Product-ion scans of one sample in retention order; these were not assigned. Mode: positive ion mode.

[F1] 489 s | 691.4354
mz,intensity
189.0896,19
205.0868,21
233.0799,20
251.0918,46
325.1549,18
347.1396,16
631.4243,26
688.5047,16
689.5020,100
691.4406,93

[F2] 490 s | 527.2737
mz,intensity
184.8895,5
233.1134,9
261.1471,5
393.2985,9
394.3045,7
461.3434,7
524.3147,6
525.2686,6
525.3625,8
527.2740,100

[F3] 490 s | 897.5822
mz,intensity
281.1702,4
393.2993,100
394.3029,28
395.3022,5
527.2723,66
528.2744,20
529.2761,10
529.3959,2
893.6037,2
897.5870,2

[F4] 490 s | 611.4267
mz,intensity
233.0964,2
255.2399,2
344.1912,2
393.3055,2
411.3700,2
543.0930,2
576.8708,2
608.4175,3
609.4021,5
611.4263,100

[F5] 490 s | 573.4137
mz,intensity
125.0916,3
235.1023,3
316.1695,3
317.1739,100
318.1754,25
319.1810,9
320.1900,3
571.4222,4
571.4528,3
573.4134,24

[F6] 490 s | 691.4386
mz,intensity
129.9891,30
171.0950,26
205.0838,69
233.0912,31
251.0861,100
407.2439,27
431.2737,25
433.2469,37
631.4260,77
689.4999,74

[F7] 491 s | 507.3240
mz,intensity
155.0657,74
171.0634,49
218.0559,51
281.0388,60
337.0956,100
393.1599,69
421.2191,72
422.2278,54
505.3153,50
505.3660,63

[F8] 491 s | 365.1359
mz,intensity
142.0854,54
179.1301,46
184.1116,49
277.0952,69
294.0764,54
323.6816,54
326.3451,51
363.1751,63
363.2017,68
365.1350,100

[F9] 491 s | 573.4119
mz,intensity
227.0247,3
291.1859,5
292.2079,3
317.1740,100
318.1754,21
318.2318,3
319.1843,8
571.4173,7
571.4547,4
573.4095,23

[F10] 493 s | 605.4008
mz,intensity
161.0596,43
179.0692,26
207.0632,20
225.0749,46
545.3796,26
602.4659,32
603.4205,27
603.4553,30
603.4623,22
605.4022,100

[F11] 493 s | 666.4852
mz,intensity
211.1005,17
297.2407,21
439.2269,22
663.4510,28
663.4872,50
664.4391,58
664.5002,17
664.9352,46
664.9533,59
666.4895,100

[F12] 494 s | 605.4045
mz,intensity
161.0614,36
179.0731,32
225.0760,72
318.1680,42
322.1267,32
493.2642,26
545.3771,42
602.4482,40
603.4355,71
605.4093,100

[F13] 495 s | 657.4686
mz,intensity
349.1555,33
375.2248,34
377.2472,32
399.2019,62
401.2275,83
402.2298,43
403.2420,44
620.8949,38
655.4528,50
657.4737,100

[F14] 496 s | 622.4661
mz,intensity
123.1129,16
195.1167,16
228.0711,14
248.1143,15
249.1509,16
559.4144,18
619.4478,32
620.4238,62
620.9225,64
622.4675,100

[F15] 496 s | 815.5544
mz,intensity
393.2982,70
394.3043,35
441.2982,33
445.3398,14
446.3572,11
455.3135,10
573.4186,9
793.7175,10
813.5464,17
815.5554,100

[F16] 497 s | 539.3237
mz,intensity
195.1053,13
299.3080,13
434.8786,13
441.2260,39
482.6612,15
497.2714,100
498.2748,18
499.2819,23
507.3183,14
537.4211,15

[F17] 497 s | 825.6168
mz,intensity
393.2988,100
394.3025,18
455.3144,46
456.3118,19
545.3160,8
821.5876,19
822.5608,15
823.5590,10
823.5811,13
825.6047,14

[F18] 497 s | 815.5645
mz,intensity
393.2946,37
394.2959,24
441.2970,10
442.2924,27
445.3348,14
445.3690,10
812.5892,14
813.5419,32
813.5659,20
815.5565,100

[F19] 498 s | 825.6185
mz,intensity
239.2438,14
393.2995,100
394.2984,17
455.3075,46
456.3236,18
821.5938,17
822.5825,11
822.6488,16
823.5826,13
823.6039,16

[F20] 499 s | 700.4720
mz,intensity
256.1353,49
262.2481,58
274.1380,45
393.3077,66
417.2228,100
445.2534,46
447.2743,54
528.3169,62
640.4558,50
697.5074,76

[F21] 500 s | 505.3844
mz,intensity
127.0425,12
155.0717,23
243.1162,18
245.0610,12
283.9817,12
393.2964,13
503.3238,17
503.4164,22
503.4621,19
505.3845,100

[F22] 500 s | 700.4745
mz,intensity
256.1307,48
262.2601,44
393.2942,42
416.2093,43
417.2291,80
419.2450,52
443.2345,51
445.2610,64
529.3248,43
700.4765,100

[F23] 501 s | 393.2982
mz,intensity
111.1451,4
130.0330,4
145.0989,5
169.0607,6
243.8356,4
281.1743,21
281.2234,8
344.7578,5
354.7647,5
393.2968,100

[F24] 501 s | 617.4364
mz,intensity
242.9556,11
251.1299,13
331.1492,9
333.1662,34
360.1859,9
363.1942,10
577.3119,10
614.4329,13
615.4356,44
617.4362,100

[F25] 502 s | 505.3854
mz,intensity
155.0656,18
171.0657,22
215.1136,22
217.0660,15
232.2127,15
243.1234,21
421.2177,20
462.3395,15
503.5479,16
505.3846,100

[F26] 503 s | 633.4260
mz,intensity
253.0643,41
261.1070,68
293.1738,38
365.1913,74
366.1901,42
377.2243,45
477.3133,100
478.3163,48
503.3041,62
631.4575,95

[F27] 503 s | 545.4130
mz,intensity
173.0648,11
203.1855,11
261.1432,100
262.1423,17
263.1223,20
291.1922,11
293.2827,11
543.4274,13
543.4720,17
545.4079,51

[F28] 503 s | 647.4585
mz,intensity
279.1544,21
318.1723,19
333.1584,15
389.2238,49
391.2425,50
629.4821,16
644.4294,15
644.4677,17
645.4744,83
647.4617,100

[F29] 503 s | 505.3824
mz,intensity
100.1186,30
141.0548,29
147.0664,31
171.0694,31
232.1841,28
300.2190,29
381.1833,33
421.2174,74
503.3614,79
505.3787,100

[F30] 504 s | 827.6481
mz,intensity
120.9672,13
216.9196,7
233.0890,30
345.2169,28
393.2988,100
394.3016,17
457.3407,38
458.3397,9
573.3898,7
825.5666,8

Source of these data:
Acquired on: maXis
Study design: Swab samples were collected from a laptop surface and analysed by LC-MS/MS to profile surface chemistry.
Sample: run type: blank
Dataset: laptop v3
